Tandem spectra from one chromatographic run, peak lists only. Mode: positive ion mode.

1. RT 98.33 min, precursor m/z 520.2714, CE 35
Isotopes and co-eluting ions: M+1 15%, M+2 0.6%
above 60% of base peak:
296.3426, 489.1033
5-25%:
268.2335, 369.0645, 461.7485, 502.3542
below 5%:
351.2066, 421.0522, 455.4748, 460.3007

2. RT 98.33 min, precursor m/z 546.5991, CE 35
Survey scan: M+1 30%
above 60% of base peak:
297.3623
5-25%:
392.3206, 528.4307, 529.3505
below 5%:
164.9804, 303.2030, 483.3871, 502.3497, 516.9337, 527.6693

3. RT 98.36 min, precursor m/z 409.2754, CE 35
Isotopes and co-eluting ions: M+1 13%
above 60% of base peak:
221.1827, 391.4603
25-60%:
201.1723, 300.2849, 390.8297
5-25%:
169.0793, 211.1736, 335.3084, 353.2330, 373.3204

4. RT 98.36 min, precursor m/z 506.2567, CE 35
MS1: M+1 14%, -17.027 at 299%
above 60% of base peak:
256.2915, 487.7556
25-60%:
351.4203
5-25%:
167.1753, 216.2061, 363.4379, 391.3747, 393.3409, 461.6674, 488.4400

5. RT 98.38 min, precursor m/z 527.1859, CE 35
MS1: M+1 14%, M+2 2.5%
above 60% of base peak:
327.2851, 509.3994
5-25%:
365.2958, 369.1626, 415.3778, 427.3068, 449.4731, 481.2106, 508.3229, 510.4384

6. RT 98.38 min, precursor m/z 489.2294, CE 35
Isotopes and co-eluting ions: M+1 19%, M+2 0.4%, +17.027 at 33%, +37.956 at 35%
above 60% of base peak:
293.0861, 383.3059
25-60%:
229.0917, 230.0840, 294.3014, 369.0681, 471.4559, 472.4212
5-25%:
148.0953, 473.4710

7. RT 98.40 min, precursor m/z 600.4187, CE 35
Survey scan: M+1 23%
above 60% of base peak:
581.4963, 582.4772
25-60%:
221.0928, 377.2406, 508.4119
5-25%:
233.1850, 507.3243, 515.4739, 557.3277, 564.4924

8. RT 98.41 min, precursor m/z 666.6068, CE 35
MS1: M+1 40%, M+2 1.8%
above 60% of base peak:
647.9958, 648.7546
25-60%:
432.3439, 581.4453, 599.5380, 613.2775, 617.2770, 620.5013, 649.4507
5-25%:
538.3731

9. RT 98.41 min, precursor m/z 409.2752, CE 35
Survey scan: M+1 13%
above 60% of base peak:
221.1809, 391.3985
25-60%:
300.2531
5-25%:
201.1098, 207.1826, 287.2650, 317.2794, 335.2658, 353.3069, 373.3473

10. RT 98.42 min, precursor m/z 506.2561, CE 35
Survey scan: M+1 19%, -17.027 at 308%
above 60% of base peak:
256.3135, 487.5262
25-60%:
374.0006, 377.4399, 439.4073, 488.3301
5-25%:
301.1608, 404.0280, 446.6854, 483.0083

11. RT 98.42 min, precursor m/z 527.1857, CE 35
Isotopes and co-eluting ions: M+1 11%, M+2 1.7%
above 60% of base peak:
327.1938, 508.6857, 509.4395
25-60%:
384.1689, 481.5432
5-25%:
218.1864, 247.1852, 347.1425, 417.6742, 439.3245

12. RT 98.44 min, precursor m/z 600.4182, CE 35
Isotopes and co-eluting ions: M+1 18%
above 60% of base peak:
581.4694, 582.4829
25-60%:
233.1583
5-25%:
287.2830, 365.2057, 507.3873, 508.5110, 515.5133, 557.4554, 564.6307

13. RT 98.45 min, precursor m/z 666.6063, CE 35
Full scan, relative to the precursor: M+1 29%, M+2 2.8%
above 60% of base peak:
495.2637, 648.6229
25-60%:
335.3538, 415.2458, 617.7628, 647.8974
5-25%:
413.2233, 436.2986, 631.1636, 649.3752

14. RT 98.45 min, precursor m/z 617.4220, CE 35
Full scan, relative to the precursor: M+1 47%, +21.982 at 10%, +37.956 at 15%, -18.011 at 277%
above 60% of base peak:
599.5704
25-60%:
581.5280, 598.8432
5-25%:
207.1337, 221.1015, 299.2288, 349.3141, 483.6527, 545.5497, 600.7644

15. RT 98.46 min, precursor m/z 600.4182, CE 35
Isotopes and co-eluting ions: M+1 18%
above 60% of base peak:
583.4730
25-60%:
582.5784
5-25%:
273.2651, 308.2011, 378.3824, 415.2918, 508.4132, 509.5867, 558.6757, 565.4767

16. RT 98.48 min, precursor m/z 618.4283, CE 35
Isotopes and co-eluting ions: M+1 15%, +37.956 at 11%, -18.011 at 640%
above 60% of base peak:
600.6009
25-60%:
582.6259, 599.8412
5-25%:
319.2910, 327.3311, 349.4191, 490.4064, 572.3586, 581.9962, 586.8453

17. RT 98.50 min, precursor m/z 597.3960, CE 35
above 60% of base peak:
581.4515
25-60%:
377.3733, 507.4489, 515.3970, 541.4432
5-25%:
221.1474, 299.1654, 391.3082, 431.4821, 563.4800

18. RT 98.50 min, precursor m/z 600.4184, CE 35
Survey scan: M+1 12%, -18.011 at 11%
above 60% of base peak:
582.4713
25-60%:
515.4747, 557.4920, 581.5272
5-25%:
377.4098, 378.3101, 507.4154, 516.5246, 541.3212, 564.3975

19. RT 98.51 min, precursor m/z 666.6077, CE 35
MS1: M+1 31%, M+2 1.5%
above 60% of base peak:
648.4371
25-60%:
495.2397, 583.7186, 591.6277, 618.2980, 625.3267, 635.3951, 638.1024, 649.3257
5-25%:
425.3326

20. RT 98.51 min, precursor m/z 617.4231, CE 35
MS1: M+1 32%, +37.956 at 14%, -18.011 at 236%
above 60% of base peak:
599.5958
25-60%:
598.8087
5-25%:
194.9367, 265.3264, 287.1026, 391.0702, 399.3726, 505.6011, 571.1548, 581.3616

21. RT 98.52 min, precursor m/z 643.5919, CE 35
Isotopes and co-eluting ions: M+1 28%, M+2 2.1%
above 60% of base peak:
625.5657
5-25%:
180.9720, 407.2057, 471.7480, 483.6924, 581.4762, 585.4598, 593.3231, 607.4405, 608.5352

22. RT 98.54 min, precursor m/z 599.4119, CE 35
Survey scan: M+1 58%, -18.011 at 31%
above 60% of base peak:
581.4011
25-60%:
377.4288, 515.3881, 563.3779
5-25%:
209.2414, 233.1664, 417.3146, 431.3703, 507.5358, 541.6006

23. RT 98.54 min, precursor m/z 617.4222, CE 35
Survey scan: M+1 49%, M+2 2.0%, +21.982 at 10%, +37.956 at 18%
above 60% of base peak:
599.6291
25-60%:
598.8794
5-25%:
221.1825, 309.3352, 365.2211, 417.0948, 431.1912, 511.4801, 571.1750, 581.3700

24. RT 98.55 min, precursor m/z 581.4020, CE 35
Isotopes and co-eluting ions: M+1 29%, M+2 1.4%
above 60% of base peak:
563.5593
5-25%:
285.2682, 289.1562, 343.3066, 383.2601, 413.5017, 523.3425, 539.2008, 549.3828, 562.7736

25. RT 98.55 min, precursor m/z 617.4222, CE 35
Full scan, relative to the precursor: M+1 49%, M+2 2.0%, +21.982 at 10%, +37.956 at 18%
above 60% of base peak:
582.4815, 600.4710
25-60%:
599.5869
5-25%:
237.2075, 259.2599, 313.2188, 331.1377, 361.3854, 405.1855, 572.4918

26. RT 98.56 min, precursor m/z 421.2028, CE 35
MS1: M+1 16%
above 60% of base peak:
287.2214
25-60%:
337.2306, 403.3931
5-25%:
135.0064, 187.0966, 319.2289, 335.2776, 341.2490, 391.2852, 393.2051

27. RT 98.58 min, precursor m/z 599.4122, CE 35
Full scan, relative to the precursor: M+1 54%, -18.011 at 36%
above 60% of base peak:
581.6163
25-60%:
377.4163, 431.4432, 507.4963, 515.4960, 563.3971, 580.9602
5-25%:
299.2344, 417.3024, 541.5312

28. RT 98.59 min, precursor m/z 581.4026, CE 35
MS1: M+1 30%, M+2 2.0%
above 60% of base peak:
563.4269
5-25%:
395.2711, 407.3704, 413.4183, 481.5458, 505.4175, 523.3561, 539.4803, 549.3351, 562.6484

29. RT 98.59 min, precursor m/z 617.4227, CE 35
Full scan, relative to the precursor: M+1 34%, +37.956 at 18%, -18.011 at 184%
above 60% of base peak:
582.3788, 599.5673, 600.5242
5-25%:
221.0747, 259.1157, 360.7379, 491.5424, 526.7744, 557.7498, 572.2629

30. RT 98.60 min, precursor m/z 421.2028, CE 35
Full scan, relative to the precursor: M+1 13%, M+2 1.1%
above 60% of base peak:
287.1206
25-60%:
337.2697, 403.2902
5-25%:
135.0658, 187.0234, 319.2958, 335.2135, 365.1878, 375.3728, 391.3619

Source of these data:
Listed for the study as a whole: Petroselinum crispum, blank sample
Instrument: LTQ-FT (Thermo Fisher Scientific)
Sample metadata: tissue: shoot; organism: Petroselinum crispum; treatment: cultivation shelf grown; cultivar: Paramount
Project: LC-MS analysis of parsley
